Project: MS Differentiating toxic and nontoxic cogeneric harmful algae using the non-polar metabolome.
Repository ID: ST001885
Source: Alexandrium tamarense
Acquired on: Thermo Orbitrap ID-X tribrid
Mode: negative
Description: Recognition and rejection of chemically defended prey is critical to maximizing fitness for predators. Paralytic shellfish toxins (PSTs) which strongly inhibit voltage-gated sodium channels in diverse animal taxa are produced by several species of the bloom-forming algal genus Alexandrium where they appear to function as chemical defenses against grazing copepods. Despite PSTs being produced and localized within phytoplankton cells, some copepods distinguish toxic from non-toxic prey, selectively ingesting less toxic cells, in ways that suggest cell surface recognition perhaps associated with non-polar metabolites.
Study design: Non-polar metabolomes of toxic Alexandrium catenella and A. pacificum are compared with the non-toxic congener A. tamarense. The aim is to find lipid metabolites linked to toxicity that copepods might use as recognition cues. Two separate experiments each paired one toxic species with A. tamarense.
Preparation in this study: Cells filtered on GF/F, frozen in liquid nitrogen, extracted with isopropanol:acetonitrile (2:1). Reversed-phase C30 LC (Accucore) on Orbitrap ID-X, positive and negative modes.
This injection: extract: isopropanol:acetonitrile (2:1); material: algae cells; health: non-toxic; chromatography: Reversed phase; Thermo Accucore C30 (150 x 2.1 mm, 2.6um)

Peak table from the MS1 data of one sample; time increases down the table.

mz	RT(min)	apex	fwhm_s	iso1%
449.007	6.67	1.1e5	12	-
1143.701	6.68	6.5e5	4	86
1078.711	6.68	3.4e5	4	95
1039.702	6.68	1.3e5	3	79
924.707	6.69	1.6e5	4	70
1469.368	6.70	4.9e5	2	114
1039.747	6.70	4.7e5	3	66
231.932	6.70	1.6e5	11	-
1411.901	6.70	1.1e5	2	-
1065.763	6.70	1.1e5	4	87
799.646	6.71	4.5e5	5	49
1359.879	6.71	3.7e5	3	82
1483.944	6.71	2.3e5	3	121
1987.435	6.72	1.4e5	3	117
971.719	6.73	3.1e5	4	69
724.610	6.73	3.0e5	4	44
896.689	6.73	1.0e5	4	47
1270.824	6.74	4.9e5	3	62
946.692	6.74	3.7e5	4	63
705.576	6.74	1.7e5	3	47
995.720	6.74	1.2e5	16	-
1021.736	6.74	6.3e5	4	67
975.694	6.74	2.3e5	5	66
1047.752	6.74	1.8e5	3	71
997.735	6.74	1.4e5	4	77
1013.731	6.74	1.2e5	9	-
856.689	6.75	3.9e5	4	48
1048.533	6.75	3.6e5	3	36
1045.804	6.75	3.2e5	5	80
1103.745	6.75	2.5e5	3	69
1119.779	6.75	1.0e5	4	101
901.549	6.76	4.1e5	3	70
1001.697	6.76	4.0e5	3	73
720.371	6.76	2.7e5	3	38
903.636	6.76	2.2e5	4	80
1005.681	6.76	2.0e5	4	68
1245.826	6.76	1.3e5	3	85
861.683	6.78	4.3e5	4	55
1102.766	6.78	1.6e5	4	57
785.575	6.78	1.6e5	4	63
1071.821	6.78	1.3e5	3	-
741.568	6.78	1.0e5	3	-
791.641	6.78	1.0e5	4	-
927.694	6.78	1.0e5	4	70
1543.386	6.79	3.8e5	3	117
1055.697	6.79	2.3e5	4	81
1309.863	6.80	2.9e5	4	76
905.640	6.80	2.8e5	4	57
1281.832	6.80	2.8e5	4	71
1033.724	6.81	1.8e5	4	80
959.739	6.81	1.1e5	2	-
1193.750	6.82	4.6e5	4	82
1001.710	6.82	2.9e5	6	71
965.730	6.82	2.0e5	5	59
939.715	6.82	1.7e5	4	56
991.746	6.83	2.9e5	3	65
955.740	6.83	2.4e5	4	55
481.463	6.83	1.2e5	13	39
829.693	6.84	5.8e5	3	49
1005.756	6.84	4.5e5	3	58
293.176	6.84	3.9e5	29	27
827.677	6.84	3.8e5	4	55
921.704	6.84	3.2e5	4	62
947.720	6.84	2.7e5	3	58
1056.773	6.84	2.1e5	3	76
1003.725	6.84	1.9e5	3	66
1093.719	6.84	1.7e5	2	43
738.625	6.84	1.7e5	3	44
158.975	6.84	1.5e5	4	-
641.536	6.84	1.4e5	2	-
747.724	6.84	1.4e5	7	65
643.532	6.84	1.4e5	3	-
717.713	6.85	2.4e5	3	62
711.559	6.85	2.4e5	3	40
1007.697	6.85	1.9e5	4	57
957.683	6.85	1.4e5	5	70
1183.768	6.86	4.0e5	3	71
805.656	6.86	1.8e5	3	54
999.751	6.86	1.1e5	4	-
509.495	6.86	1.0e5	24	-
1171.732	6.86	3.9e5	4	71
607.578	6.86	3.3e5	4	42
1617.404	6.86	3.3e5	3	132
1196.842	6.86	2.2e5	3	62
917.652	6.86	1.4e5	3	54
173.436	6.86	1.2e5	8	-
1054.766	6.86	1.1e5	2	-
1335.879	6.87	3.1e5	4	91
1177.794	6.87	2.7e5	3	93
231.932	6.87	2.6e5	10	-
926.722	6.87	2.5e5	4	55
955.665	6.87	1.7e5	4	73
1057.712	6.87	1.6e5	6	91
973.736	6.87	1.4e5	6	67
1053.741	6.88	3.5e5	7	75
981.681	6.88	1.0e5	4	64
1222.857	6.89	4.9e5	4	78
1077.762	6.90	4.4e5	4	76
1029.731	6.90	3.5e5	7	41
905.724	6.90	3.0e5	5	64
